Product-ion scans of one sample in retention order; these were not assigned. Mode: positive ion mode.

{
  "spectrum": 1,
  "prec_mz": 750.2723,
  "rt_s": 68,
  "ms2": [[121.0384, 11], [164.0859, 11], [224.1465, 2], [239.1230, 2], [246.0987, 3], [246.1378, 2], [264.1128, 1], [274.1320, 3], [292.1413, 8], [293.1440, 2], [304.1386, 1], [305.1345, 1], [317.1759, 2], [320.1413, 14], [321.1471, 2], [322.1271, 2], [342.1122, 2], [359.1864, 7], [403.1364, 1], [433.2276, 17], [434.2346, 2], [435.2104, 3], [441.1889, 1], [480.1233, 3], [481.1171, 2], [624.3375, 2], [632.2888, 33], [633.2922, 10], [634.2918, 2], [692.3081, 10], [693.3154, 2], [714.2983, 3], [715.3064, 2], [747.3439, 5], [748.3188, 1], [750.2718, 100]]
}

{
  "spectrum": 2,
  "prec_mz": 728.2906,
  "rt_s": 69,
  "ms2": [[121.0384, 5], [162.0700, 3], [164.0856, 47], [165.0890, 6], [190.0673, 3], [282.0771, 100], [283.0813, 16], [284.0747, 31], [285.0776, 4], [310.0737, 78], [311.0767, 16], [312.0712, 27], [313.0743, 4], [320.1314, 3], [423.1623, 49], [424.1656, 12], [425.1614, 15], [426.1638, 3], [600.2465, 9], [601.2513, 3], [602.2474, 3], [614.2603, 7], [615.2643, 2], [616.2602, 3]]
}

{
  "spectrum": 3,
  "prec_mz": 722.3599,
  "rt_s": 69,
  "ms2": [[99.0148, 17], [121.0381, 2], [164.0858, 100], [165.0890, 12], [248.1136, 13], [262.1310, 12], [263.1352, 2], [276.1105, 11], [277.1165, 3], [282.0769, 23], [290.1275, 67], [291.1300, 12], [292.1305, 3], [310.0729, 10], [389.2004, 9], [403.2166, 24], [404.2207, 6], [423.1623, 7]]
}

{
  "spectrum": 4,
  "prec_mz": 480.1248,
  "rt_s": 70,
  "ms2": [[91.0258, 2], [212.1880, 2], [258.0529, 2], [267.0547, 2], [276.0705, 2], [285.0790, 3], [294.0800, 4], [326.0629, 2], [353.1890, 2], [368.0679, 2], [382.0547, 4], [383.0560, 2], [395.0565, 2], [396.0662, 2], [397.0680, 2], [402.0727, 3], [411.0841, 2], [418.0986, 6], [419.0965, 2], [432.1003, 4], [445.2744, 1], [448.2615, 2], [452.1283, 2], [457.1212, 8], [466.1266, 69], [467.1253, 26], [468.1250, 5], [475.1230, 3], [478.2107, 2], [478.2968, 2], [480.1233, 100]]
}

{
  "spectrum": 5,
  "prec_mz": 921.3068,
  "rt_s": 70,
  "ms2": [[124.0859, 7], [234.0898, 5], [235.0846, 2], [363.0860, 2], [417.1374, 7], [477.1719, 5], [671.1346, 2], [725.1841, 10], [726.1876, 4], [727.1856, 2], [779.2336, 5], [796.2591, 11], [797.2586, 6], [798.2554, 3], [806.2453, 3], [822.2378, 3], [824.2526, 5], [825.2570, 3], [893.3120, 100], [894.3164, 50], [895.3110, 33], [896.3110, 10], [897.3101, 4], [921.3076, 91]]
}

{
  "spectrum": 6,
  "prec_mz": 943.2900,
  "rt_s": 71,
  "ms2": [[114.1003, 1], [480.1255, 4], [481.1196, 1], [488.1103, 1], [894.3006, 1], [895.3078, 1], [915.2919, 1], [922.3201, 1], [923.3058, 2], [924.3033, 1], [943.2901, 100]]
}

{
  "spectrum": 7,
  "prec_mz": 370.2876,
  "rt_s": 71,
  "ms2": [[69.0371, 3], [71.0509, 4], [83.0543, 11], [95.0556, 8], [97.0719, 4], [107.0572, 5], [109.0737, 7], [111.0524, 8], [111.0886, 14], [114.0633, 9], [121.0754, 5], [123.0897, 4], [125.0693, 4], [125.1063, 4], [128.0815, 19], [135.0935, 6], [142.0983, 21], [146.0945, 3], [149.1093, 6], [153.1051, 7], [156.1164, 16], [157.1215, 3], [163.1261, 11], [167.1225, 10], [170.1339, 11], [181.1373, 8], [184.1506, 22], [185.1524, 4], [198.1669, 25], [212.1831, 23], [213.1873, 4], [219.1965, 6], [226.2013, 7], [237.2043, 6], [268.2508, 100], [269.2527, 16]]
}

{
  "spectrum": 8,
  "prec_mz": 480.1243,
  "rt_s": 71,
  "ms2": [[121.0376, 3], [164.0853, 5], [249.0506, 2], [258.0483, 4], [285.0779, 4], [290.2317, 2], [294.0366, 2], [294.0827, 5], [374.1329, 3], [382.0572, 6], [409.0840, 2], [418.0981, 12], [419.1024, 2], [432.0973, 3], [451.3373, 4], [457.1163, 6], [458.1269, 2], [466.1259, 70], [467.1269, 20], [468.1285, 3], [477.2145, 2], [480.1239, 100]]
}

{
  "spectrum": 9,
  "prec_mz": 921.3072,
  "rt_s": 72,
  "ms2": [[124.0861, 6], [234.0911, 5], [235.0751, 2], [363.0860, 3], [417.1366, 8], [477.1721, 5], [725.1815, 9], [726.1852, 5], [727.1893, 2], [779.2335, 3], [796.2613, 11], [797.2629, 6], [798.2601, 2], [822.2383, 3], [824.2491, 6], [825.2560, 3], [893.3120, 100], [894.3139, 45], [895.3118, 27], [896.3132, 11], [897.3124, 2], [921.3057, 91]]
}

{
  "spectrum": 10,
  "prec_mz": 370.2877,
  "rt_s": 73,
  "ms2": [[83.0535, 7], [95.0557, 3], [97.0715, 7], [100.0463, 3], [107.0563, 6], [109.0751, 4], [111.0525, 8], [111.0898, 9], [114.0630, 7], [121.0753, 3], [123.0897, 7], [125.0703, 4], [125.1066, 5], [128.0811, 19], [135.0927, 6], [139.0871, 5], [142.0993, 27], [149.1091, 5], [153.1056, 6], [156.1171, 16], [163.1260, 15], [164.1310, 3], [167.1216, 7], [170.1331, 11], [181.1385, 9], [184.1498, 21], [185.1530, 3], [198.1669, 28], [199.1689, 3], [212.1838, 27], [213.1881, 3], [219.1929, 9], [226.1994, 11], [237.2069, 6], [268.2505, 100], [269.2534, 16]]
}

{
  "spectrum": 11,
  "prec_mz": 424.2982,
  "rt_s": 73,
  "ms2": [[114.1010, 8], [115.1071, 2], [139.0145, 4], [157.0245, 3], [282.0703, 4], [290.2333, 100], [291.2373, 16], [323.2176, 3], [392.2707, 16], [393.2729, 6], [424.2982, 38]]
}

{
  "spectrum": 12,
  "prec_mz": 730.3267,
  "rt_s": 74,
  "ms2": [[164.0855, 2], [277.1409, 1], [282.0769, 4], [284.0748, 1], [310.0734, 2], [311.0760, 1], [312.0704, 1], [312.1121, 7], [313.1134, 2], [342.1176, 1], [383.1887, 1], [410.1443, 1], [423.1646, 1], [441.1887, 6], [442.1906, 1], [451.1741, 1], [510.2147, 1], [632.2894, 1], [730.3271, 100]]
}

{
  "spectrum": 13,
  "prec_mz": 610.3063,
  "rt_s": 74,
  "ms2": [[84.9970, 9], [86.0664, 4], [100.0840, 8], [114.0641, 100], [115.0669, 7], [142.0626, 77], [143.0674, 6], [156.1164, 9], [164.0857, 61], [165.0887, 8], [171.0801, 10], [184.0235, 3], [192.0838, 6], [198.0398, 4], [199.0782, 11], [220.0779, 6], [224.1465, 2], [263.1625, 7], [292.1628, 2], [298.1939, 2], [306.1142, 8], [320.1339, 3], [326.1863, 23], [482.2668, 3], [496.2845, 2]]
}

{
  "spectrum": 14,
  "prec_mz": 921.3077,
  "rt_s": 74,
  "ms2": [[124.0859, 5], [234.0906, 5], [363.0847, 2], [417.1366, 6], [418.1422, 3], [477.1693, 6], [478.1718, 2], [725.1879, 9], [726.1802, 3], [727.1870, 2], [730.3299, 3], [779.2317, 3], [780.2379, 4], [796.2607, 8], [797.2620, 5], [798.2521, 4], [806.2382, 3], [822.2408, 3], [824.2537, 7], [825.2500, 5], [826.2496, 2], [893.3119, 100], [894.3144, 54], [895.3115, 35], [896.3103, 11], [897.3101, 4], [921.3070, 84]]
}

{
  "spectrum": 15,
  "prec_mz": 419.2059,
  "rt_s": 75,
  "ms2": [[86.0656, 9], [105.0396, 5], [114.1000, 5], [121.0382, 9], [135.0556, 27], [149.0575, 5], [164.0856, 100], [165.0883, 13], [192.0827, 34], [193.0868, 8], [220.0793, 6], [275.0729, 3], [306.1150, 13], [362.0781, 3], [374.1391, 3]]
}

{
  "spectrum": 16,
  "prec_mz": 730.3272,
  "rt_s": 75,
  "ms2": [[164.0861, 1], [224.1496, 1], [277.1402, 1], [282.0777, 1], [290.0866, 1], [290.1304, 1], [310.0724, 1], [312.1107, 8], [313.1155, 1], [342.1140, 1], [383.1878, 1], [410.1447, 1], [441.1890, 6], [442.1919, 1], [451.1757, 1], [510.2133, 1], [594.2358, 1], [632.2875, 1], [730.3265, 100]]
}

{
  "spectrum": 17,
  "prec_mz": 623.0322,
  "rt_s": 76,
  "ms2": [[289.9319, 5], [290.9157, 4], [331.9449, 10], [351.9522, 7], [393.9641, 19], [413.9707, 10], [415.9669, 11], [455.9828, 14], [457.9793, 5], [475.9889, 17], [477.9854, 33], [540.0040, 89], [541.0058, 9], [558.0157, 27], [559.0182, 4], [620.3885, 5], [623.0316, 100]]
}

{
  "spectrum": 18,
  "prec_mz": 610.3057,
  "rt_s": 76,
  "ms2": [[84.9973, 19], [86.0668, 4], [100.0826, 19], [103.0075, 5], [105.0419, 3], [114.0642, 81], [115.0681, 9], [142.0621, 100], [143.0653, 4], [156.1165, 8], [164.0859, 65], [165.0886, 7], [166.0090, 3], [171.0809, 13], [184.0240, 8], [189.9954, 4], [192.0797, 4], [198.0399, 8], [199.0772, 28], [224.1483, 5], [263.1608, 7], [264.1644, 3], [291.1623, 4], [298.1879, 5], [305.1711, 5], [306.1146, 8], [320.1314, 4], [326.1868, 56], [327.1891, 8], [333.1698, 2], [439.2774, 2], [480.1245, 3], [482.2583, 3], [496.2721, 3]]
}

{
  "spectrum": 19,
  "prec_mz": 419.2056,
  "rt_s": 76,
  "ms2": [[86.0648, 13], [105.0427, 7], [114.1013, 13], [121.0376, 14], [135.0573, 34], [157.0804, 5], [164.0852, 100], [165.0868, 16], [174.0793, 5], [192.0833, 33], [256.0755, 4], [275.0792, 5], [282.0895, 5], [306.1156, 13], [307.1780, 6]]
}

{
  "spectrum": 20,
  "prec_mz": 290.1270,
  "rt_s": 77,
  "ms2": [[93.0383, 3], [99.0154, 96], [100.0192, 6], [105.0423, 3], [119.0563, 5], [121.0387, 6], [123.0547, 4], [131.0574, 3], [132.0562, 5], [133.0636, 4], [145.0790, 4], [149.0603, 21], [159.0897, 3], [164.0856, 100], [165.0872, 20], [201.0503, 4]]
}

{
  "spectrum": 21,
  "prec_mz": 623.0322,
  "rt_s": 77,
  "ms2": [[289.9307, 6], [331.9445, 11], [351.9520, 7], [353.9484, 4], [373.9581, 4], [393.9640, 19], [413.9711, 11], [415.9676, 11], [455.9828, 14], [457.9793, 6], [475.9901, 20], [477.9856, 34], [478.9821, 5], [540.0036, 88], [541.0057, 9], [558.0153, 28], [620.3868, 4], [623.0319, 100]]
}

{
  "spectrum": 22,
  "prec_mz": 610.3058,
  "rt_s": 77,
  "ms2": [[84.9972, 31], [86.0015, 3], [86.0657, 3], [100.0828, 24], [114.0640, 90], [115.0633, 3], [142.0619, 100], [143.0665, 8], [156.1163, 21], [164.0862, 41], [165.0887, 5], [171.0801, 46], [172.0850, 4], [184.0234, 7], [190.0009, 3], [192.0807, 6], [198.0403, 6], [199.0785, 37], [200.0831, 4], [224.1476, 8], [263.1551, 6], [282.0758, 3], [287.1682, 3], [298.1898, 13], [299.1905, 3], [305.1724, 6], [306.1133, 6], [307.1240, 3], [320.1291, 3], [326.1865, 89], [327.1894, 10], [333.1722, 3], [371.1558, 4], [482.2697, 3], [607.3682, 3]]
}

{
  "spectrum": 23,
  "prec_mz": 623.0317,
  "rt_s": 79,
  "ms2": [[125.9656, 4], [269.9234, 5], [287.9348, 4], [289.9310, 7], [290.9149, 4], [291.9283, 4], [329.9487, 4], [331.9442, 12], [351.9508, 8], [353.9471, 4], [373.9565, 4], [393.9635, 21], [413.9721, 14], [415.9667, 12], [455.9826, 19], [457.9788, 7], [475.9898, 19], [477.9858, 36], [540.0042, 95], [541.0065, 11], [558.0151, 30], [623.0312, 100]]
}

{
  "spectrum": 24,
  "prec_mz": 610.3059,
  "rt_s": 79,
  "ms2": [[84.9971, 28], [100.0832, 25], [114.0641, 33], [142.0625, 36], [143.0678, 3], [156.1161, 18], [157.1210, 3], [164.0845, 16], [171.0814, 41], [189.1017, 2], [198.0386, 2], [199.0784, 36], [200.0826, 5], [282.0789, 3], [298.1895, 12], [299.1892, 3], [326.1854, 100], [327.1860, 7], [439.2704, 3], [607.3686, 2]]
}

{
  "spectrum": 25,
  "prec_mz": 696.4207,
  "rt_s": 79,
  "ms2": [[121.0371, 1], [164.0863, 6], [167.0467, 11], [186.0693, 8], [206.0997, 2], [232.0814, 1], [234.0969, 3], [248.1135, 1], [248.1479, 3], [262.0947, 5], [290.1638, 2], [296.1511, 11], [318.1588, 2], [338.1264, 2], [340.1424, 20], [341.1493, 5], [356.1396, 4], [357.1407, 1], [358.1559, 41], [359.1572, 7], [360.1552, 2], [371.1572, 2], [375.1823, 4], [392.2377, 3], [471.2425, 7], [472.2480, 1], [533.2979, 1], [563.1534, 2], [565.3216, 3], [566.3336, 1], [583.3300, 1], [607.1401, 9], [643.1199, 3], [665.1859, 3], [694.4087, 6], [696.4202, 100]]
}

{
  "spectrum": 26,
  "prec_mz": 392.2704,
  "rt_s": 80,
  "ms2": [[105.0450, 3], [121.0390, 6], [149.0002, 21], [150.0057, 4], [167.0461, 8], [190.0657, 4], [248.1829, 30], [249.1890, 4], [250.0917, 3], [263.1483, 14], [290.2336, 100], [291.2350, 18], [309.1605, 5], [327.1724, 6], [390.2531, 5], [392.2709, 56]]
}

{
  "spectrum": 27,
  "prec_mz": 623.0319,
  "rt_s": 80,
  "ms2": [[269.9250, 5], [289.9314, 6], [290.9169, 4], [329.9479, 4], [331.9445, 11], [351.9521, 8], [353.9474, 4], [373.9575, 4], [393.9639, 21], [413.9718, 13], [415.9668, 10], [455.9832, 17], [457.9789, 6], [475.9900, 19], [477.9857, 33], [540.0045, 88], [541.0067, 10], [558.0148, 28], [559.0195, 4], [623.0320, 100]]
}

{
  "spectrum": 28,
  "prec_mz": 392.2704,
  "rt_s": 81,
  "ms2": [[121.0025, 4], [148.9998, 14], [167.0482, 10], [248.1831, 21], [249.1870, 7], [263.1481, 8], [290.2333, 100], [291.1502, 3], [291.2368, 16], [292.2354, 5], [309.1624, 12], [327.1744, 5], [390.2551, 3], [392.2682, 55]]
}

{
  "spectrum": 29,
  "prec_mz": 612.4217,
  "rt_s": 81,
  "ms2": [[84.9972, 32], [86.0001, 3], [100.0828, 28], [103.0107, 3], [114.0631, 3], [142.0615, 3], [156.1161, 31], [157.1194, 3], [171.0807, 44], [172.0846, 3], [199.0779, 52], [200.0808, 7], [224.1501, 3], [282.0773, 3], [298.1907, 15], [299.1964, 3], [326.1866, 100], [327.1897, 27], [328.1915, 4], [439.2715, 2]]
}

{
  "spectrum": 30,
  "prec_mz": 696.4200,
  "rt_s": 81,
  "ms2": [[121.0401, 2], [164.0851, 6], [165.1071, 1], [167.0472, 10], [177.0712, 1], [186.0691, 6], [187.0717, 1], [206.1002, 1], [234.0964, 2], [235.1001, 1], [248.1139, 1], [248.1482, 3], [249.1486, 1], [262.0952, 5], [276.1133, 1], [290.1643, 1], [296.1508, 14], [297.1567, 3], [318.1609, 2], [325.1357, 1], [338.1287, 1], [340.1436, 19], [341.1448, 4], [358.1550, 42], [359.1563, 8], [371.1559, 1], [371.1891, 1], [375.1837, 4], [471.2434, 6], [472.2446, 2], [565.3248, 1], [567.2824, 1], [607.1384, 2], [665.1797, 2], [694.4096, 2], [696.4198, 100]]
}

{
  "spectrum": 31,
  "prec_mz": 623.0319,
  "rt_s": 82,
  "ms2": [[269.9243, 4], [289.9325, 7], [290.9156, 4], [331.9450, 12], [351.9515, 9], [353.9463, 5], [393.9635, 23], [395.9607, 4], [413.9725, 14], [415.9673, 12], [455.9833, 18], [457.9791, 6], [475.9899, 22], [477.9853, 35], [478.9843, 4], [540.0046, 93], [541.0066, 10], [558.0154, 28], [559.0190, 4], [623.0320, 100]]
}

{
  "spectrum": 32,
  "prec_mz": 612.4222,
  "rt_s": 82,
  "ms2": [[84.9970, 37], [100.0828, 31], [101.0854, 3], [103.0101, 4], [156.1161, 34], [157.1208, 2], [171.0806, 39], [172.0847, 4], [199.0783, 49], [200.0818, 6], [298.1891, 14], [299.1933, 4], [326.1864, 100], [327.1894, 18], [328.1913, 3], [439.2721, 2]]
}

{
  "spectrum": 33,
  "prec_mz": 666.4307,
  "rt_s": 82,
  "ms2": [[100.0825, 1], [124.9951, 1], [139.0126, 2], [156.1151, 2], [157.0272, 1], [164.0848, 1], [224.1473, 12], [225.1521, 2], [239.0736, 21], [240.0786, 2], [246.1322, 7], [247.1375, 1], [253.0908, 2], [264.1442, 2], [271.1024, 14], [272.1046, 2], [315.1808, 1], [355.2528, 2], [358.2179, 1], [366.1803, 34], [367.1855, 6], [377.2354, 1], [379.2102, 1], [380.1993, 3], [398.2072, 11], [399.2076, 2], [479.2698, 30], [480.2732, 7], [481.2789, 1], [510.3847, 1], [511.2952, 1], [532.3752, 1], [634.4047, 15], [635.4051, 6], [636.4093, 2], [666.4308, 100]]
}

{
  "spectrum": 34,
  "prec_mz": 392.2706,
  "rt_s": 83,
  "ms2": [[124.9961, 5], [148.9996, 18], [164.0833, 2], [167.0482, 6], [248.1851, 30], [249.1891, 3], [263.1493, 10], [264.1457, 2], [290.2340, 100], [291.2363, 16], [309.1599, 6], [327.1723, 2], [347.1707, 2], [390.2557, 3], [392.2688, 41]]
}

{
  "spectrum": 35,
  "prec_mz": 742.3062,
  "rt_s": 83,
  "ms2": [[121.0385, 7], [162.0700, 3], [164.0851, 3], [190.0669, 5], [282.0773, 100], [283.0805, 16], [284.0752, 32], [285.0787, 4], [310.0740, 66], [311.0772, 11], [312.0716, 20], [313.0757, 3], [423.1624, 60], [424.1657, 15], [425.1599, 20], [426.1645, 4], [614.2625, 9], [615.2637, 4], [616.2631, 4]]
}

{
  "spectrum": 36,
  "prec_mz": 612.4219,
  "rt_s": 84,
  "ms2": [[84.9968, 36], [86.0011, 2], [100.0827, 32], [103.0104, 2], [156.1161, 31], [157.1187, 3], [171.0807, 41], [172.0840, 4], [199.0784, 48], [200.0818, 7], [282.0773, 5], [298.1906, 13], [299.1944, 3], [326.1865, 100], [327.1893, 20], [328.1910, 2], [439.2762, 2]]
}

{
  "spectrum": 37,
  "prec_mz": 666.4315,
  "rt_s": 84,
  "ms2": [[100.0844, 1], [124.9952, 1], [139.0135, 1], [156.1161, 3], [157.0241, 2], [196.1498, 1], [224.1488, 10], [225.1519, 2], [239.0747, 21], [240.0782, 2], [246.1333, 4], [247.1328, 1], [253.0902, 2], [264.1438, 2], [271.1028, 13], [272.1045, 1], [327.1855, 1], [355.2488, 2], [358.2175, 1], [366.1813, 30], [367.1836, 5], [368.1841, 1], [380.1945, 3], [398.2087, 11], [399.2126, 3], [400.2149, 1], [479.2692, 26], [480.2753, 7], [481.2784, 1], [493.2870, 1], [510.3909, 1], [511.2957, 2], [634.4036, 20], [635.4068, 7], [636.4133, 1], [666.4311, 100]]
}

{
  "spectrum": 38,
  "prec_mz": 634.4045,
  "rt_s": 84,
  "ms2": [[100.0835, 2], [124.9937, 2], [156.1156, 4], [196.1458, 1], [199.0801, 1], [224.1491, 14], [225.1506, 3], [239.0744, 51], [240.0772, 6], [241.0768, 1], [246.1314, 6], [264.1419, 2], [325.1345, 1], [355.2559, 3], [366.1815, 50], [367.1841, 9], [377.2357, 2], [379.2134, 1], [479.2683, 26], [480.2748, 5], [481.2823, 1], [510.3866, 1], [632.3828, 1], [634.4043, 100]]
}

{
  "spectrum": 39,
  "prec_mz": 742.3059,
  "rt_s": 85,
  "ms2": [[121.0384, 6], [162.0700, 3], [164.0856, 3], [190.0677, 4], [282.0771, 100], [283.0806, 16], [284.0748, 31], [285.0778, 4], [310.0735, 64], [311.0769, 10], [312.0711, 21], [313.0744, 3], [423.1625, 57], [424.1665, 14], [425.1604, 20], [426.1635, 4], [614.2625, 9], [615.2656, 4], [616.2601, 3]]
}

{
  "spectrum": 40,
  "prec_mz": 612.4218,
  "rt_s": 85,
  "ms2": [[84.9970, 34], [86.0003, 2], [100.0829, 31], [101.0865, 3], [103.0100, 3], [156.1161, 27], [157.1192, 4], [171.0810, 36], [172.0844, 4], [199.0786, 48], [200.0813, 7], [282.0768, 6], [298.1906, 17], [299.1939, 3], [310.0731, 4], [326.1863, 100], [327.1889, 21], [328.1914, 3], [423.1614, 3], [439.2759, 2]]
}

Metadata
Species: Moorena bouillonii
Mass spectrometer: impact HD
Setting: Lakshadweep Islands
Material: cyanobacterial biomass
Shrimp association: shrimp
Latitude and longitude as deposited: 10.57 N, 72.63 E
Extract: dichloromethane-methanol (2:1)
Project: Moorena bouillonii extracts
